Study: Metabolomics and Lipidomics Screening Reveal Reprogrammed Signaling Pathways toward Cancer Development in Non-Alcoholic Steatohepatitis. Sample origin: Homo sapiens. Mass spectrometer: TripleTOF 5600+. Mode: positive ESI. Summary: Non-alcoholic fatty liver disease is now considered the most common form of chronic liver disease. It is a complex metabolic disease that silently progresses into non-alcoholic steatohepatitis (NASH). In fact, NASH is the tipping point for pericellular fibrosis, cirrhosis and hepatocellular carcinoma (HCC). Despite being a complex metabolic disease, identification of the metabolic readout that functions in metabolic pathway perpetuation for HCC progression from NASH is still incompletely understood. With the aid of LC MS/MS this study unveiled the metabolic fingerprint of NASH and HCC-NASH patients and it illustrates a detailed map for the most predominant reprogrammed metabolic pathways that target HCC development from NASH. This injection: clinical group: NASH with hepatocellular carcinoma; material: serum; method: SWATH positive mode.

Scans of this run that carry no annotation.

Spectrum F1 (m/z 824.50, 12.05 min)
[633.765,139]
[731.685,829]
[777.695,1000]
[778.701,258]
[806.462,163]
[809.480,129]
[810.421,256]
[811.402,169]
[812.349,139]
[815.316,146]
[815.459,270]
[815.645,158]
[816.379,217]
[817.436,123]
[817.647,128]
[818.412,128]
[820.316,141]
[822.479,152]

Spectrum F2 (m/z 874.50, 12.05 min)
[274.087,513]
[821.160,441]
[832.424,444]
[852.747,1000]
[853.282,581]
[854.487,599]
[855.457,751]
[855.607,552]
[856.522,500]
[857.994,605]
[858.438,577]
[859.427,757]
[861.338,630]
[865.203,452]
[866.465,505]
[866.528,455]
[869.757,507]
[870.299,456]

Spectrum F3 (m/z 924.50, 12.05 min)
[898.198,797]
[901.460,1000]
[902.575,906]
[908.244,572]
[910.061,741]
[910.211,537]
[910.524,535]
[911.456,669]
[912.100,669]
[912.240,640]
[912.593,539]
[913.435,740]
[915.487,540]
[918.920,538]
[919.297,672]
[921.491,744]
[921.932,606]

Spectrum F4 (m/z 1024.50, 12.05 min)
[366.141,422]
[953.945,533]
[1002.624,907]
[1005.225,465]
[1005.612,486]
[1007.501,550]
[1008.470,719]
[1010.264,422]
[1012.814,447]
[1013.130,422]
[1013.385,634]
[1014.500,468]
[1014.607,425]
[1019.422,1000]
[1019.528,555]
[1020.551,468]
[1021.389,467]
[1022.597,618]

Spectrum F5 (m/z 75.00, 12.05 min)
[53.001,86]
[53.040,70]
[59.049,1000]
[61.032,161]
[65.038,47]
[69.046,122]
[70.042,49]
[72.043,62]
[72.082,50]

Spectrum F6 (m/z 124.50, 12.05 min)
[58.066,444]
[59.050,452]
[59.071,152]
[65.039,181]
[70.067,107]
[72.081,224]
[73.065,132]
[79.056,82]
[91.056,151]
[93.058,93]
[94.062,88]
[107.071,84]
[108.085,143]
[109.083,85]
[114.089,82]
[118.087,1000]
[121.031,163]
[122.100,113]

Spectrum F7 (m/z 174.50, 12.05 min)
[73.064,379]
[81.070,296]
[84.957,321]
[91.051,323]
[93.062,271]
[105.069,348]
[112.893,270]
[128.060,287]
[130.064,343]
[133.063,543]
[135.044,351]
[135.099,283]
[142.992,304]
[149.023,1000]
[162.112,443]
[163.036,288]
[167.105,316]
[170.099,464]

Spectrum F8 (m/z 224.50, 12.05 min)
[55.053,104]
[69.069,107]
[81.069,150]
[83.083,149]
[93.068,115]
[95.083,155]
[107.083,170]
[121.099,234]
[149.021,304]
[163.146,430]
[165.054,92]
[173.130,166]
[180.173,845]
[181.157,323]
[198.184,181]
[205.157,245]
[208.168,1000]
[209.163,310]

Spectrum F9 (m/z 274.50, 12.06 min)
[121.027,50]
[149.023,1000]
[150.026,120]
[205.085,69]
[266.171,237]
[267.177,46]

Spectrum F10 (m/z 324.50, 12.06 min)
[112.896,158]
[156.079,484]
[202.085,576]
[203.088,159]
[212.101,183]
[215.115,177]
[241.098,199]
[254.116,198]
[255.114,513]
[283.106,650]
[296.124,185]
[297.114,195]
[314.232,706]
[315.133,1000]
[316.134,232]
[317.125,310]
[318.130,261]
[321.128,188]

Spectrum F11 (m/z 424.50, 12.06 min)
[221.082,168]
[295.100,204]
[339.266,230]
[341.021,219]
[401.165,178]
[403.172,178]
[405.225,203]
[409.195,210]
[410.208,210]
[411.189,179]
[412.277,217]
[413.140,212]
[413.292,260]
[414.297,1000]
[415.295,206]
[416.250,193]
[416.310,230]
[417.227,157]

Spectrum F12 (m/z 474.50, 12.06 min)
[147.065,214]
[221.083,287]
[226.181,272]
[244.188,413]
[281.056,205]
[341.019,639]
[369.127,188]
[429.086,812]
[430.086,197]
[431.083,223]
[445.115,1000]
[446.123,413]
[447.121,290]
[456.277,223]
[457.194,219]
[463.164,211]
[469.210,242]
[470.264,265]

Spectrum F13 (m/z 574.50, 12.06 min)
[112.897,257]
[355.267,1000]
[356.266,519]
[358.288,352]
[373.276,800]
[385.308,282]
[445.082,253]
[553.297,369]
[555.262,261]
[556.239,261]
[559.263,262]
[561.250,263]
[561.313,417]
[562.135,240]
[563.302,299]
[564.360,308]
[566.244,329]
[569.318,365]

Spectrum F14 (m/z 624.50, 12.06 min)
[221.086,209]
[281.051,280]
[355.071,818]
[356.072,281]
[385.307,367]
[414.299,372]
[432.304,217]
[450.320,194]
[579.354,182]
[605.286,235]
[607.288,198]
[610.180,1000]
[611.181,447]
[612.190,474]
[613.186,198]
[616.381,238]
[617.368,198]
[619.229,199]

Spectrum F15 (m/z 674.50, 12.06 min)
[355.068,179]
[429.076,225]
[445.085,253]
[529.198,192]
[587.216,229]
[651.236,177]
[651.338,420]
[652.346,234]
[653.319,1000]
[654.318,256]
[657.362,270]
[659.350,249]
[661.301,335]
[664.302,302]
[665.238,308]
[667.333,497]
[669.316,395]
[671.323,267]

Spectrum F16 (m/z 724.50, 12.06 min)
[311.012,196]
[499.116,208]
[515.102,274]
[701.397,256]
[702.377,238]
[703.197,400]
[703.325,199]
[704.185,231]
[705.228,208]
[705.300,231]
[711.358,233]
[712.184,298]
[714.182,192]
[717.269,193]
[718.256,218]
[721.212,1000]
[721.336,226]
[722.193,567]

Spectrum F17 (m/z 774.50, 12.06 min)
[604.776,104]
[633.765,122]
[731.690,1000]
[732.690,146]
[751.307,78]
[751.405,69]
[751.520,101]
[755.410,74]
[755.634,64]
[755.970,64]
[757.322,64]
[758.228,67]
[759.940,64]
[760.421,62]
[761.363,74]
[765.110,77]
[765.371,148]
[769.367,114]

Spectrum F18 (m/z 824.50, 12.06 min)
[633.778,145]
[731.691,625]
[777.693,1000]
[800.479,137]
[801.397,137]
[806.406,151]
[807.492,150]
[809.388,447]
[810.349,346]
[810.421,145]
[814.474,145]
[815.323,151]
[815.668,183]
[817.397,202]
[818.050,234]
[820.077,165]
[820.205,164]
[820.705,139]

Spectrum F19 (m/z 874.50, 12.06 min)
[722.373,435]
[832.351,654]
[854.455,596]
[855.073,477]
[855.483,762]
[855.600,642]
[856.202,854]
[857.605,572]
[858.697,477]
[859.435,501]
[861.477,1000]
[863.442,432]
[863.969,598]
[868.133,477]
[869.274,525]
[871.414,506]
[871.513,602]
[872.492,626]

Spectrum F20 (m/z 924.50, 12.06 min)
[750.339,521]
[901.312,797]
[901.948,508]
[905.358,700]
[905.544,509]
[905.786,509]
[906.407,637]
[906.932,573]
[907.932,701]
[910.550,672]
[912.322,575]
[915.559,548]
[917.095,577]
[917.439,577]
[919.804,577]
[920.463,1000]
[921.463,971]
[922.228,514]

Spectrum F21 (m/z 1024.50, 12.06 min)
[1005.790,453]
[1006.523,454]
[1006.919,535]
[1007.412,411]
[1009.520,496]
[1010.603,561]
[1010.794,477]
[1012.885,643]
[1015.469,541]
[1016.182,454]
[1017.528,500]
[1018.448,827]
[1019.207,497]
[1019.562,479]
[1020.530,479]
[1021.516,1000]
[1021.960,521]
[1022.462,539]

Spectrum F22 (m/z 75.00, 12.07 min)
[53.001,146]
[53.036,67]
[59.049,1000]
[60.048,216]
[60.080,42]
[61.026,102]
[69.042,372]
[70.066,90]
[72.081,59]
[73.061,86]

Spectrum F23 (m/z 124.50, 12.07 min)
[58.065,396]
[59.048,365]
[59.072,141]
[60.042,63]
[61.032,60]
[65.039,170]
[72.080,61]
[73.063,139]
[77.037,155]
[79.048,76]
[81.071,86]
[84.960,62]
[93.060,83]
[107.051,78]
[109.011,85]
[118.085,1000]
[119.088,96]
[121.027,174]

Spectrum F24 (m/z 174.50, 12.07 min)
[73.065,231]
[81.071,353]
[84.960,493]
[89.062,292]
[93.071,368]
[95.088,248]
[110.075,266]
[133.066,237]
[135.046,360]
[135.103,526]
[142.994,246]
[149.024,1000]
[151.115,351]
[161.096,292]
[162.112,476]
[163.040,568]
[163.109,273]
[171.112,353]

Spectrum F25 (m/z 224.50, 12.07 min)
[55.053,167]
[69.069,141]
[79.053,88]
[81.068,116]
[83.084,121]
[93.068,124]
[95.084,110]
[121.099,128]
[149.022,217]
[159.064,98]
[163.146,484]
[173.130,96]
[180.173,609]
[181.161,292]
[198.183,162]
[205.158,169]
[208.168,1000]
[209.161,376]

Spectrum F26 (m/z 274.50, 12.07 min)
[121.027,50]
[149.023,1000]
[150.027,91]
[205.085,73]
[266.173,230]

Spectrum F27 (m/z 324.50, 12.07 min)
[85.028,303]
[112.894,244]
[156.080,690]
[202.086,912]
[227.116,166]
[241.096,336]
[254.116,181]
[255.112,738]
[255.160,187]
[269.126,302]
[273.121,244]
[283.106,589]
[297.128,281]
[314.234,1000]
[315.134,987]
[316.142,234]
[318.131,278]
[321.134,175]

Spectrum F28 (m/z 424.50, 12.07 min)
[112.894,185]
[185.119,266]
[221.084,168]
[321.252,210]
[401.159,178]
[405.273,220]
[407.162,264]
[409.193,272]
[410.181,172]
[411.216,258]
[412.261,340]
[413.283,245]
[414.133,220]
[414.296,1000]
[415.144,159]
[415.301,239]
[421.138,159]
[421.238,175]

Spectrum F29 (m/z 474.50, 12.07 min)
[147.064,415]
[221.087,280]
[226.180,811]
[244.189,575]
[295.108,240]
[341.021,965]
[342.020,376]
[369.124,282]
[429.090,1000]
[430.094,348]
[444.154,221]
[445.118,985]
[446.119,486]
[447.118,406]
[457.184,431]
[459.278,291]
[462.162,397]
[462.273,253]

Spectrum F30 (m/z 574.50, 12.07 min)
[133.086,436]
[355.263,1000]
[356.270,673]
[357.276,494]
[373.280,884]
[551.227,766]
[553.272,889]
[555.276,563]
[557.290,616]
[558.353,477]
[560.310,480]
[561.318,551]
[562.292,448]
[563.273,777]
[563.454,410]
[564.375,498]
[567.345,500]
[569.287,864]
